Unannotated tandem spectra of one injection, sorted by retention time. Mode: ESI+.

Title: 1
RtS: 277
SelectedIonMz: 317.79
mz_array: [157.32, 183.78, 187.75, 198.65, 204.80, 214.74, 243.25, 255.85, 256.85, 257.63, 261.48, 267.99, 270.85, 317.79]
intensity_array: [15, 16, 14, 25, 15, 15, 19, 100, 30, 14, 17, 28, 15, 18]

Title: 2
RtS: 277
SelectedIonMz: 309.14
mz_array: [114.85, 148.29, 148.85, 157.28, 159.82, 165.18, 194.79, 197.76, 218.26, 243.24, 257.54, 270.50, 290.45, 306.78]
intensity_array: [46, 45, 52, 42, 46, 42, 100, 43, 47, 55, 48, 42, 45, 50]

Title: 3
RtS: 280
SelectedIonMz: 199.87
mz_array: [52.59, 108.93, 122.75, 134.73, 138.74, 140.73, 142.32, 154.72, 156.71, 158.71, 174.69, 175.68, 176.70, 191.02]
intensity_array: [36, 36, 37, 44, 61, 71, 40, 40, 71, 40, 100, 60, 54, 52]

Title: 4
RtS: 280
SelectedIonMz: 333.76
mz_array: [80.45, 84.87, 145.88, 234.58, 241.85, 244.59, 264.48, 268.08, 271.83, 276.46, 280.15, 286.21, 294.45, 306.57]
intensity_array: [43, 38, 35, 37, 35, 39, 48, 38, 47, 55, 35, 49, 100, 35]

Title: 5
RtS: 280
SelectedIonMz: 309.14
mz_array: [134.84, 178.04, 188.83, 238.62, 243.05, 243.24, 250.24, 251.77, 264.63, 267.79, 269.48, 270.49, 275.67, 289.48]
intensity_array: [94, 87, 71, 79, 82, 100, 76, 69, 82, 81, 77, 77, 77, 69]

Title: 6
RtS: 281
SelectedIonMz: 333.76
mz_array: [87.93, 101.93, 111.34, 125.20, 204.78, 209.89, 214.69, 219.75, 227.86, 232.56, 241.58, 258.49, 261.45, 271.82]
intensity_array: [45, 91, 40, 40, 47, 74, 42, 40, 81, 49, 47, 43, 54, 100]

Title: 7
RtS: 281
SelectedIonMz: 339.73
mz_array: [103.94, 182.72, 194.10, 206.56, 207.81, 214.58, 222.71, 242.53, 261.69, 271.11, 271.18, 281.68, 286.47, 290.92]
intensity_array: [50, 59, 60, 100, 52, 59, 62, 48, 60, 43, 57, 47, 44, 48]

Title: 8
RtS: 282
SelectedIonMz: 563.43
mz_array: [109.96, 116.52, 116.64, 183.78, 219.81, 258.68, 293.49, 296.17, 307.59, 370.53, 388.26, 405.15, 441.75, 545.94]
intensity_array: [25, 23, 31, 100, 25, 24, 31, 36, 23, 25, 24, 24, 24, 24]

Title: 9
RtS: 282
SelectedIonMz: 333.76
mz_array: [63.03, 131.89, 145.89, 208.64, 219.42, 227.87, 228.87, 254.47, 259.49, 271.82, 272.82, 299.92, 315.79, 333.76]
intensity_array: [14, 32, 18, 15, 13, 38, 14, 15, 13, 100, 25, 15, 14, 33]

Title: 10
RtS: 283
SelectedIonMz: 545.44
mz_array: [96.60, 183.78, 247.67, 343.59, 377.62, 383.23, 407.54, 420.58, 436.50, 454.12, 487.49, 511.47, 542.45, 542.94]
intensity_array: [16, 100, 15, 16, 15, 16, 15, 16, 26, 23, 16, 18, 15, 15]

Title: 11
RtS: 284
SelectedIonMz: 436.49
mz_array: [225.69, 232.24, 318.42, 324.83, 346.34, 352.31, 352.57, 355.02, 360.28, 370.27, 387.21, 396.20, 428.15, 436.49]
intensity_array: [11, 13, 12, 14, 11, 11, 14, 13, 12, 12, 11, 11, 12, 100]

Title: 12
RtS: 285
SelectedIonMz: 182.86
mz_array: [59.50, 78.30, 116.28, 116.75, 124.78, 126.71, 133.76, 134.26, 139.74, 142.76, 144.70, 145.72, 152.70, 156.71]
intensity_array: [43, 62, 72, 53, 56, 43, 54, 45, 43, 100, 43, 100, 50, 43]

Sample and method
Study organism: Bryozoans and Tunicates
Mass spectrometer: maXis
Preparation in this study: Extracted with ethyl acetate and methanol; UPLC-MS/MS on a Bruker maXis qTOF.
Study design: Benthic interaction samples (mostly bryozoans and tunicates) were collected from ARMS plates in Moorea.
This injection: extract: ethyl acetate and methanol; method: UPLC-MS/MS qTOF maXis; setting: ARMS plates, Moorea, Pacific Ocean
Data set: Moorea Interactions 2014 UPLC-MS/MS qTOF Maxis
Tags: Test complete submission
